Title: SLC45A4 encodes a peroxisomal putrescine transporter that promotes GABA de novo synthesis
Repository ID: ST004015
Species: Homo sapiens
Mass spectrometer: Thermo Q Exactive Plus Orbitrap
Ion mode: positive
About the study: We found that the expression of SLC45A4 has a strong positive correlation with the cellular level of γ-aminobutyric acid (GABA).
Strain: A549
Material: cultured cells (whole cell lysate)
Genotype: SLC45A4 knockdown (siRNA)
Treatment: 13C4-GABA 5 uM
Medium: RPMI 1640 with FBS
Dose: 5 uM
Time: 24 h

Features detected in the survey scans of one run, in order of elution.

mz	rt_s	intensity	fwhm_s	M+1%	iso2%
268.175	124	3.8e4	9	-	-
196.118	124	3.8e4	16	-	-
163.968	124	2.4e5	31	-	-
117.102	124	1.7e5	12	-	-
309.227	124	1.6e5	14	-	-
158.154	124	1.5e5	13	-	-
310.222	124	1.5e5	14	-	-
336.310	124	1.3e5	12	-	-
399.250	124	1.3e5	15	-	-
381.253	124	1.2e5	19	-	-
135.101	124	1.1e5	10	-	-
235.154	124	1.0e5	15	-	-
247.226	124	9.9e4	23	-	-
122.096	124	9.8e4	7	-	-
327.007	124	9.6e4	95	-	-
344.157	124	9.4e4	22	-	-
306.263	124	8.1e4	12	-	-
179.128	124	8.1e4	5	-	-
203.091	124	7.9e4	18	-	-
85.077	124	7.9e4	34	-	-
252.180	124	7.9e4	13	-	-
324.274	124	7.8e4	17	-	-
268.211	124	7.3e4	16	-	-
182.117	124	7.1e4	13	-	-
367.237	124	6.9e4	13	-	-
208.154	124	6.7e4	12	-	-
183.078	124	6.5e4	10	-	-
111.039	124	6.1e4	4	-	-
172.097	124	5.9e4	3	-	-
167.106	124	5.9e4	9	-	-
128.107	124	5.6e4	11	-	-
338.253	124	5.5e4	9	-	-
267.171	124	5.4e4	15	-	-
326.253	124	1.4e5	14	-	-
274.274	124	1.3e5	5	-	-
208.169	124	1.1e5	10	-	-
191.164	124	9.4e4	9	-	-
388.341	124	8.7e4	90	-	-
368.264	124	7.8e4	17	-	-
301.212	124	7.4e4	16	-	-
293.195	124	7.4e4	23	-	-
352.305	124	7.2e4	13	-	-
909.544	124	6.0e4	2	-	-
296.206	124	5.8e4	13	-	-
279.101	124	5.8e4	308	-	-
177.148	124	5.3e4	11	-	-
237.169	124	5.2e4	8	-	-
194.154	124	4.8e4	13	-	-
282.191	124	4.6e4	9	-	-
223.154	124	4.2e4	5	-	-
267.195	124	4.1e4	18	-	-
308.279	125	2.5e5	20	22	-
142.123	125	6.0e4	10	-	-
182.138	125	5.6e4	7	-	-
792.553	125	1.3e5	4	51	-
165.965	125	1.3e5	25	-	-
776.555	125	1.1e5	4	-	-
310.201	125	8.8e4	13	-	-
774.541	125	8.2e4	5	-	-
302.305	125	7.6e4	5	-	-
186.185	125	7.3e4	7	-	-
360.362	125	6.9e4	3	-	-
168.102	125	6.7e4	8	-	-
158.096	125	5.9e4	18	-	-
161.110	125	5.4e4	44	-	-
302.196	125	4.8e4	28	-	-
168.138	125	4.6e4	9	-	-
748.527	125	2.8e5	5	-	-
742.535	125	2.2e5	5	-	-
764.602	125	1.8e5	5	-	-
399.769	125	1.4e5	6	-	-
738.541	125	1.2e5	5	-	-
242.284	125	1.1e5	3	-	-
691.510	125	8.4e4	5	-	-
491.309	125	7.7e4	3	-	-
124.059	125	7.0e4	3	-	-
729.560	125	6.6e4	3	-	-
822.635	125	5.5e4	3	-	-
152.107	126	2.8e5	5	-	-
627.534	126	2.5e5	5	-	-
300.289	126	2.0e5	5	-	-
524.335	126	1.8e5	4	-	-
793.591	126	1.6e5	4	-	-
798.597	126	1.4e5	4	52	-
160.042	126	8.6e4	3	-	-
876.559	126	8.3e4	4	-	-
186.221	126	8.0e4	3	-	-
702.505	126	7.4e4	4	-	-
434.338	126	7.0e4	4	-	-
312.362	126	2.3e5	4	-	-
326.378	126	1.9e5	4	-	-
522.355	126	1.8e5	4	38	-
794.566	126	1.8e5	5	67	-
508.303	126	1.3e5	4	-	-
550.349	126	1.1e5	4	-	-
693.526	126	9.9e4	4	-	-
158.190	126	8.7e4	4	-	-
572.334	126	8.3e4	3	-	-
693.121	126	6.9e4	2	-	-
860.614	126	6.5e4	4	-	-
170.117	126	5.5e4	11	-	-
577.518	126	5.5e4	3	-	-
157.097	126	4.8e4	4	-	-
728.520	126	2.7e5	5	40	-
832.583	126	2.7e5	4	51	-
742.573	126	2.5e5	4	54	-
524.371	126	2.1e5	4	26	-
796.582	126	2.1e5	4	47	-
335.105	126	1.9e5	4	-	-
690.505	126	1.7e5	5	-	-
244.263	126	1.7e5	4	-	-
729.589	126	1.7e5	4	-	-
345.328	126	1.7e5	4	54	-
401.410	126	1.4e5	4	-	-
743.539	126	1.2e5	5	-	-
887.562	126	1.2e5	4	-	-
144.175	126	1.1e5	4	-	-
650.438	126	1.0e5	4	-	-
200.237	126	9.9e4	3	-	-
304.285	126	9.7e4	6	-	-
385.753	126	9.6e4	6	-	-
707.137	126	9.1e4	4	100	-
780.588	126	9.0e4	5	-	-
298.346	126	9.0e4	3	-	-
86.061	126	7.9e4	254	-	-
184.073	126	7.7e4	4	-	-
822.598	126	7.7e4	5	-	-
371.263	126	7.1e4	3	-	-
156.102	126	6.5e4	4	-	-
438.297	126	6.4e4	3	-	-
352.132	126	6.2e4	2	-	-
482.287	126	5.9e4	2	-	-
341.365	126	5.8e4	2	-	-
714.541	126	5.7e4	4	-	-
398.762	126	5.1e4	4	-	-
256.175	127	2.3e5	5	-	-
796.618	127	2.2e5	4	43	-
902.573	127	2.2e5	5	60	-
212.149	127	2.1e5	9	-	-
800.614	127	1.9e5	4	38	-
717.589	127	1.8e5	4	-	-
690.541	127	1.7e5	4	55	-
728.557	127	1.6e5	4	-	-
749.530	127	1.5e5	4	-	-
89.071	127	1.4e5	67	-	-
804.551	127	1.4e5	5	-	-
799.668	127	1.2e5	5	64	-
391.777	127	1.1e5	6	-	-
387.394	127	1.1e5	4	-	-
628.537	127	1.1e5	5	-	-
722.510	127	1.1e5	4	-	-
880.589	127	1.1e5	4	55	-
864.647	127	1.0e5	4	-	-
258.279	127	1.0e5	3	-	-
139.123	127	9.9e4	33	-	-
343.295	127	9.7e4	4	-	-
814.555	127	9.6e4	5	-	-
214.253	127	9.4e4	4	-	-
482.324	127	9.3e4	4	-	-
840.573	127	8.6e4	4	-	-
778.572	127	8.6e4	6	-	-
740.555	127	8.0e4	4	-	-
482.360	127	7.7e4	3	-	-
830.565	127	7.3e4	6	-	-
290.269	127	6.6e4	3	-	-
792.621	127	6.4e4	6	-	-
400.271	127	6.2e4	8	-	-
854.571	127	6.2e4	3	-	-
802.629	127	6.1e4	3	-	-
508.375	127	5.7e4	2	-	-
812.543	127	2.6e5	5	-	-
785.649	127	2.5e5	4	-	-
239.148	127	2.4e5	4	-	-
692.521	127	2.3e5	5	-	-
284.331	127	2.0e5	4	-	-
702.540	127	1.9e5	5	-	-
700.526	127	1.3e5	5	49	-
674.510	127	1.1e5	4	-	-
809.646	127	9.5e4	4	-	-
388.254	127	9.1e4	5	-	-
844.651	127	8.6e4	6	75	-
738.505	127	8.4e4	4	-	-
309.126	127	8.0e4	5	-	-
820.617	127	7.2e4	3	-	-
480.344	127	6.6e4	2	-	-
466.329	127	6.2e4	2	-	-
175.090	127	6.0e4	43	-	-
858.551	127	5.4e4	3	-	-
342.856	127	2.7e5	5	-	-
156.138	127	2.2e5	7	-	-
415.425	127	1.7e5	5	36	-
300.201	127	1.6e5	4	-	-
335.346	127	1.6e5	5	62	-
787.664	127	1.3e5	4	-	-
690.563	127	1.3e5	4	-	-
836.545	127	1.2e5	5	62	-
344.227	127	1.1e5	5	-	-
862.630	127	1.1e5	4	62	-
222.232	127	9.3e4	4	-	-
256.299	127	7.4e4	3	-	-
858.598	127	6.5e4	2	-	-
725.556	128	2.7e5	6	-	-
838.557	128	1.1e5	4	-	-
132.106	128	6.7e4	3	-	-
878.571	128	5.8e4	4	-	-
155.154	128	5.4e4	13	-	-
813.547	128	1.3e5	4	-	-
196.126	128	9.2e4	9	-	-
89.060	128	5.4e4	232	-	-
298.096	128	2.3e5	7	-	-
384.207	128	7.1e4	61	-	-
791.611	128	5.0e4	3	-	-
87.056	128	4.7e4	1	-	-
174.149	129	1.5e5	62	-	-
726.560	129	1.0e5	6	-	-
112.112	129	5.0e4	60	-	-
392.347	129	4.9e4	11	-	-
133.086	129	4.3e4	3	-	-
130.123	129	3.9e4	5	-	-
120.048	129	1.4e5	6	-	-
835.664	129	6.8e4	7	-	-
909.545	129	4.5e4	4	-	-
175.090	129	5.5e4	263	-	-
244.190	130	2.2e5	8	-	-
152.100	130	4.9e4	11	-	-
302.196	130	4.1e4	232	-	-
218.015	130	2.3e5	7	-	-
80.021	130	2.2e5	8	-	-
167.169	130	1.0e5	59	-	-
183.061	130	7.3e4	69	-	-
371.263	130	3.8e4	1	-	-
159.185	130	4.1e4	58	-	-
302.243	131	5.5e4	7	-	-
115.118	131	4.1e4	7	-	-
114.128	131	1.0e5	61	-	-
367.237	131	4.0e4	64	-	-
79.000	131	3.0e4	2	-	-
289.248	131	9.0e4	6	-	-
146.019	131	4.5e4	25	-	-
240.975	131	4.3e4	55	-	-
295.158	131	4.1e4	68	-	-
431.384	132	1.3e5	60	28	-
211.012	132	9.7e4	13	-	-
105.043	132	4.4e4	58	-	-
358.200	132	3.0e4	10	-	-
299.110	132	7.2e4	61	-	-
218.154	132	3.6e4	4	-	-
287.220	132	3.1e4	3	-	-
173.078	133	1.9e5	62	-	-
239.977	133	6.8e4	49	-	-
167.964	133	4.2e4	58	-	-
141.998	133	3.9e4	60	-	-
187.191	133	6.3e4	19	-	-
168.154	133	6.0e4	4	-	-
273.253	133	4.1e4	59	-	-
226.047	133	3.3e4	3	-	-
125.107	133	8.5e4	6	-	-
172.097	133	4.1e4	54	-	-
217.106	134	9.3e4	8	-	-
144.138	134	3.5e4	6	-	-
280.175	134	3.2e4	9	-	-
247.166	134	1.6e5	99	-	-
147.168	134	7.5e4	37	-	-
445.383	134	3.9e4	24	-	-
128.953	134	1.3e5	43	-	-
158.165	134	5.2e4	58	-	-
130.086	135	6.8e4	240	-	-
225.997	135	5.1e4	56	-	-
203.223	135	1.9e5	16	-	-
139.018	135	6.3e4	64	-	-
111.055	135	3.0e4	3	-	-
444.379	136	1.2e5	58	-	-
151.011	136	3.0e4	11	-	-
181.982	136	4.0e4	57	-	-
270.279	136	3.1e4	17	-	-
239.665	136	4.1e4	21	-	-
208.024	136	3.3e4	55	-	-
129.094	137	1.3e5	7	-	-
149.013	137	5.8e4	54	-	-
260.044	137	5.0e4	57	-	-
101.116	137	3.3e4	58	-	-
196.154	137	2.1e5	62	-	-
188.128	138	2.7e5	8	10	-
188.175	138	7.0e4	51	-	-
336.310	138	5.1e4	62	-	-
129.139	138	5.5e4	33	-	-
230.175	138	3.8e4	17	-	-
437.345	138	3.1e4	7	-	-
363.227	138	3.0e4	63	-	-
344.984	138	7.5e4	40	-	-
147.076	138	3.2e4	4	-	-
159.970	139	5.2e4	61	-	-
262.165	139	3.9e4	63	-	-
184.133	139	3.4e4	5	-	-
172.112	139	3.0e4	4	-	-
242.052	140	9.8e4	62	-	-
408.308	140	5.0e4	59	-	-
206.027	140	2.1e5	59	-	-
201.026	140	1.3e5	61	-	-
223.008	140	1.2e5	59	-	-
206.139	140	3.2e4	15	-	-
413.265	140	3.2e4	5	-	-
422.289	140	3.0e4	4	-	-
436.341	140	8.2e4	60	-	-
292.284	140	4.4e4	57	-	-
218.154	141	3.0e4	4	-	-
420.970	141	1.1e5	53	-	-
302.973	141	5.1e4	34	-	-
112.979	141	4.8e4	61	-	-
204.016	141	4.8e4	60	-	-
389.215	142	5.1e4	59	-	-
329.243	142	4.5e4	59	-	-
365.135	142	6.0e4	61	-	-
379.993	143	1.1e5	56	-	-
419.274	143	1.6e5	59	-	-
97.076	144	1.2e5	10	-	-
278.955	144	4.5e4	55	-	-
404.992	144	4.7e4	41	-	-
202.180	145	1.2e5	17	-	-
337.104	145	7.2e4	60	-	-
342.975	145	3.1e4	45	-	-
189.018	145	3.8e4	57	-	-
266.006	145	3.2e4	8	-	-
247.003	146	1.3e5	56	-	-
420.278	146	3.8e4	56	-	-
315.963	146	3.0e4	12	-	-
240.999	146	3.0e4	24	-	-
114.066	146	3.0e4	4	-	-
378.959	147	3.3e4	38	-	-
245.042	147	3.2e4	17	-	-
440.002	148	3.0e4	43	-	-
116.986	148	3.4e4	58	-	-
126.022	148	3.2e4	21	-	-
170.081	149	2.8e5	10	9	-
198.989	149	1.5e5	59	-	-
265.955	149	1.4e5	53	-	-
322.990	149	6.4e4	55	-	-
423.944	149	4.1e4	51	-	-
347.958	149	3.3e4	30	-	-
218.033	149	2.0e5	67	-	-
158.996	149	1.0e5	59	-	-
224.979	150	1.9e5	55	-	-
107.967	150	1.2e5	56	-	-
243.083	150	3.3e4	60	-	-
130.123	151	3.0e4	12	-	-
97.992	152	4.4e4	62	-	-
339.970	152	3.3e4	40	-	-
175.001	152	1.0e5	60	-	-
176.996	152	4.5e4	58	-	-
239.089	152	3.9e4	58	-	-
337.983	152	3.3e4	52	-	-
340.996	152	8.2e4	56	-	-
200.034	153	9.8e4	40	-	-
344.831	153	3.4e4	7	-	-
111.055	153	3.2e4	4	-	-
193.002	154	3.3e4	45	-	-
299.970	154	9.1e4	56	-	-
89.108	154	4.4e4	59	-	-
401.206	155	5.2e4	58	-	-
296.956	155	4.4e4	54	-	-
132.089	155	3.2e4	35	-	-
496.956	155	5.5e4	53	-	-
214.987	155	2.6e5	2	-	-
552.909	155	1.9e5	2	-	-
578.904	155	1.7e5	1	-	-
569.936	155	1.1e5	1	-	-
535.883	155	7.2e4	2	-	-
256.014	155	4.6e4	11	-	-
286.248	155	3.4e4	55	-	-
229.235	155	3.0e4	170	-	-
137.046	156	3.0e4	5	-	-
177.007	156	4.6e4	59	-	-
141.983	157	3.3e4	57	-	-
256.964	157	6.7e4	60	-	-
382.968	157	6.4e4	53	-	-
279.919	157	5.8e4	52	-	-
237.978	157	3.5e4	53	-	-
280.979	158	3.1e4	46	-	-
146.081	158	3.1e4	31	-	-
339.017	159	2.3e5	60	-	-
315.963	159	3.1e4	37	-	-
297.007	159	8.7e4	56	-	-
162.907	159	3.9e4	54	-	-
266.196	159	3.0e4	25	-	-
281.165	160	5.0e4	263	-	-
157.083	160	5.2e4	58	-	-
233.078	161	6.6e4	58	-	-
150.055	162	4.9e4	8	-	-
255.980	162	1.2e5	56	-	-
126.022	162	3.3e4	31	-	-
168.065	163	1.4e5	9	-	-
341.942	163	4.9e4	52	-	-
364.016	164	5.2e4	55	-	-
266.006	164	3.1e4	25	-	-
254.996	165	4.1e4	53	-	-
239.665	165	3.3e4	33	-	-
208.075	165	3.2e4	34	-	-
309.282	165	3.0e4	20	-	-
552.909	166	1.8e5	1	-	-
256.014	166	4.5e4	6	-	-
